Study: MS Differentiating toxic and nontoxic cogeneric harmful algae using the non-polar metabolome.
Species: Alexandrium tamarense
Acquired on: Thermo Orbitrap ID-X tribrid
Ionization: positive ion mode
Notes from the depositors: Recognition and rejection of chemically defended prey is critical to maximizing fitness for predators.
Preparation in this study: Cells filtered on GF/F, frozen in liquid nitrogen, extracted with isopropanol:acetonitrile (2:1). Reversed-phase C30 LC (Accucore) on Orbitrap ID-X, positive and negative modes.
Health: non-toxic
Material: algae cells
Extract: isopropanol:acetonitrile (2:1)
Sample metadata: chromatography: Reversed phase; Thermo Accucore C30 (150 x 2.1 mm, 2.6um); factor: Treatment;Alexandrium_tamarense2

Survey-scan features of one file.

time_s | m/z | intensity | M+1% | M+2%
116 | 502.374 | 2.0e6 | 29 | -
116 | 730.474 | 1.5e6 | 47 | -
116 | 685.251 | 1.5e6 | 44 | -
116 | 360.362 | 1.5e6 | 19 | -
116 | 581.399 | 1.4e6 | 44 | -
116 | 707.398 | 1.2e6 | 47 | -
116 | 468.405 | 1.0e6 | 33 | -
116 | 440.337 | 9.8e5 | 24 | -
116 | 625.193 | 9.4e5 | 43 | -
116 | 482.384 | 8.2e5 | 33 | -
116 | 412.306 | 7.9e5 | 30 | -
116 | 530.405 | 5.9e5 | - | -
117 | 442.389 | 3.4e6 | 36 | -
117 | 492.353 | 1.6e6 | 28 | -
117 | 484.436 | 1.1e6 | 31 | -
117 | 391.263 | 1.0e6 | 26 | -
117 | 454.389 | 5.9e5 | 32 | -
117 | 428.373 | 1.5e6 | 32 | -
117 | 458.348 | 1.3e6 | 26 | -
117 | 440.373 | 7.4e5 | 39 | -
118 | 400.342 | 2.5e6 | 21 | -
118 | 397.331 | 1.8e6 | 24 | -
118 | 470.420 | 9.0e5 | 38 | -
118 | 484.400 | 8.3e5 | - | -
118 | 419.313 | 8.3e5 | - | -
118 | 510.452 | 7.9e5 | 39 | -
118 | 496.436 | 6.1e5 | 37 | -
119 | 337.237 | 3.5e6 | 26 | 10
119 | 369.264 | 2.6e6 | 24 | -
119 | 365.269 | 2.2e6 | 30 | -
119 | 386.290 | 1.9e6 | 26 | -
119 | 341.248 | 1.8e6 | 27 | -
119 | 384.347 | 1.3e6 | 31 | -
119 | 305.211 | 1.3e6 | 19 | 17
119 | 391.246 | 1.1e6 | - | -
119 | 498.415 | 1.1e6 | 40 | -
119 | 325.358 | 1.0e6 | - | -
119 | 426.394 | 8.2e5 | - | -
119 | 472.400 | 7.8e5 | 36 | -
119 | 542.441 | 7.6e5 | - | -
119 | 500.431 | 7.5e5 | - | -
119 | 514.447 | 7.3e5 | - | -
119 | 584.452 | 7.0e5 | - | -
119 | 570.436 | 6.9e5 | - | -
119 | 556.457 | 6.4e5 | 37 | -
119 | 556.421 | 5.9e5 | - | -
119 | 357.242 | 3.0e6 | 28 | -
119 | 402.300 | 2.5e6 | 28 | -
120 | 840.478 | 9.2e5 | 44 | -
120 | 590.390 | 5.7e5 | - | -
120 | 672.417 | 5.7e5 | - | -
121 | 1001.723 | 4.1e6 | 56 | 19
121 | 511.303 | 5.8e5 | - | -
121 | 658.510 | 8.6e5 | 36 | -
121 | 377.269 | 8.0e5 | - | -
121 | 757.541 | 5.9e5 | - | -
121 | 394.295 | 5.6e5 | - | -
122 | 648.891 | 3.5e6 | - | -
122 | 963.568 | 3.0e6 | 123 | -
122 | 1278.745 | 3.0e6 | 115 | 47
122 | 311.294 | 2.3e6 | 14 | -
122 | 570.358 | 9.8e5 | 36 | -
122 | 776.573 | 8.1e5 | - | -
122 | 702.536 | 6.3e5 | - | -
122 | 571.342 | 5.6e5 | 40 | -
122 | 535.321 | 1.8e6 | 51 | -
122 | 377.236 | 1.4e6 | 29 | -
122 | 732.547 | 1.2e6 | 39 | -
122 | 574.395 | 1.2e6 | 35 | -
122 | 630.379 | 1.1e6 | 38 | -
122 | 978.586 | 5.9e5 | - | -
123 | 360.363 | 2.9e6 | 26 | -
123 | 570.458 | 1.3e6 | 34 | -
123 | 524.343 | 8.4e5 | - | -
123 | 614.484 | 8.1e5 | 48 | -
123 | 655.204 | 6.1e5 | - | -
123 | 604.406 | 5.7e5 | - | -
123 | 1306.777 | 5.5e5 | 106 | -
124 | 353.389 | 3.6e6 | 26 | -
124 | 688.521 | 1.2e6 | 36 | -
124 | 467.373 | 5.5e5 | - | -
124 | 277.216 | 5.5e5 | - | -
124 | 644.494 | 1.6e6 | 38 | -
124 | 414.358 | 1.1e6 | - | -
124 | 526.431 | 9.6e5 | 37 | -
124 | 353.269 | 6.9e5 | - | -
125 | 516.389 | 3.1e6 | 28 | -
125 | 309.242 | 2.4e6 | 24 | -
125 | 600.468 | 2.3e6 | 35 | -
125 | 512.431 | 1.1e6 | 32 | -
125 | 588.411 | 1.1e6 | - | -
125 | 482.405 | 1.0e6 | 23 | 92
125 | 438.379 | 9.0e5 | 21 | -
125 | 554.478 | 7.2e5 | - | -
125 | 685.482 | 7.0e5 | 65 | -
125 | 354.300 | 6.6e5 | - | -
125 | 556.442 | 2.4e6 | 26 | -
125 | 678.427 | 1.1e6 | - | -
125 | 391.263 | 1.0e6 | 32 | -
125 | 607.183 | 8.9e5 | 33 | -
125 | 530.405 | 7.7e5 | - | -
125 | 173.449 | 6.3e5 | - | -
125 | 656.235 | 5.5e5 | - | -
126 | 472.363 | 4.7e6 | 28 | -
126 | 415.212 | 4.0e6 | 29 | -
126 | 285.290 | 3.6e6 | 17 | -
126 | 410.257 | 3.0e6 | 23 | -
126 | 512.416 | 2.6e6 | 23 | -
126 | 438.288 | 1.8e6 | - | -
126 | 540.330 | 8.6e5 | - | -
126 | 379.321 | 7.6e5 | 39 | -
126 | 671.272 | 6.7e5 | - | -
126 | 454.389 | 6.3e5 | - | -
126 | 393.231 | 6.1e5 | - | -
126 | 746.520 | 3.9e6 | 51 | 11
126 | 587.321 | 1.8e6 | 31 | 76
126 | 701.246 | 9.7e5 | - | -
126 | 641.188 | 8.7e5 | - | -
126 | 369.300 | 7.5e5 | - | -
127 | 635.466 | 3.1e6 | 41 | -
127 | 468.389 | 2.3e6 | 34 | 35
127 | 630.511 | 1.7e6 | 43 | -
127 | 653.477 | 1.6e6 | - | -
127 | 391.282 | 1.2e6 | - | -
127 | 473.345 | 1.2e6 | - | -
127 | 648.522 | 1.0e6 | - | -
127 | 517.371 | 6.8e5 | 29 | 110
127 | 760.536 | 6.2e5 | - | -
127 | 730.543 | 2.6e6 | 46 | -
127 | 429.319 | 2.0e6 | - | -
127 | 626.426 | 1.6e6 | 44 | -
127 | 729.546 | 7.0e5 | - | -
127 | 584.452 | 6.8e5 | - | -
127 | 489.355 | 6.5e5 | - | -
127 | 475.339 | 6.4e5 | - | -
127 | 753.508 | 6.2e5 | 68 | -
127 | 549.376 | 6.0e5 | - | -
127 | 758.574 | 5.9e5 | - | -
127 | 658.452 | 5.9e5 | - | -
127 | 533.381 | 5.8e5 | - | -
127 | 433.274 | 5.6e5 | - | -
128 | 381.336 | 2.8e6 | 21 | -
128 | 701.282 | 2.2e6 | 47 | -
128 | 424.363 | 1.9e6 | 23 | -
128 | 774.515 | 1.4e6 | 40 | -
128 | 618.379 | 1.3e6 | 45 | -
128 | 548.301 | 1.1e6 | - | -
128 | 385.292 | 1.1e6 | - | -
128 | 641.224 | 9.1e5 | 66 | -
128 | 426.394 | 9.0e5 | 31 | -
128 | 576.332 | 6.7e5 | - | -
128 | 435.344 | 6.0e5 | - | -
128 | 570.436 | 5.9e5 | - | -
128 | 380.337 | 1.0e6 | - | -
128 | 834.533 | 1.0e6 | - | -
128 | 748.553 | 1.0e6 | - | -
128 | 930.579 | 9.6e5 | 62 | -
128 | 531.274 | 8.7e5 | 45 | -
128 | 774.557 | 8.6e5 | - | -
128 | 482.457 | 8.1e5 | - | -
128 | 363.311 | 7.3e5 | - | -
129 | 830.574 | 2.4e6 | 57 | 23
129 | 311.237 | 2.4e6 | 25 | -
129 | 853.540 | 1.5e6 | 85 | 31
129 | 870.573 | 1.4e6 | 60 | -
129 | 730.531 | 1.3e6 | 35 | -
129 | 675.266 | 1.1e6 | 37 | -
129 | 664.361 | 8.7e5 | 37 | -
129 | 829.578 | 6.3e5 | - | -
130 | 1278.745 | 4.1e6 | 97 | 41
130 | 744.505 | 4.1e6 | 40 | -
130 | 848.585 | 2.7e6 | 50 | -
130 | 686.505 | 2.1e6 | 38 | -
130 | 1055.622 | 1.4e6 | 82 | -
130 | 446.307 | 1.4e6 | - | -
130 | 590.351 | 1.1e6 | - | -
130 | 630.379 | 1.0e6 | 48 | -
130 | 441.240 | 9.5e5 | - | -
130 | 433.329 | 8.5e5 | - | -
130 | 755.521 | 7.6e5 | 57 | -
130 | 293.226 | 6.9e5 | - | -
130 | 847.588 | 6.6e5 | - | -
130 | 319.284 | 5.6e5 | - | -
130 | 642.479 | 3.8e6 | 28 | -
130 | 732.484 | 3.6e6 | 60 | 15
130 | 353.305 | 1.7e6 | 28 | -
130 | 411.347 | 1.6e6 | 26 | -
130 | 409.331 | 9.8e5 | 27 | -
130 | 535.321 | 9.6e5 | 45 | -
130 | 514.410 | 8.7e5 | - | -
130 | 528.426 | 8.2e5 | 32 | -
130 | 571.342 | 7.7e5 | 47 | -
130 | 453.394 | 7.2e5 | - | -
130 | 547.397 | 6.8e5 | - | -
130 | 596.489 | 6.3e5 | - | -
131 | 738.426 | 4.8e6 | 40 | 9
131 | 637.305 | 3.1e6 | 34 | -
131 | 880.509 | 1.5e6 | 41 | -
131 | 504.390 | 1.2e6 | - | -
131 | 405.298 | 1.1e6 | - | -
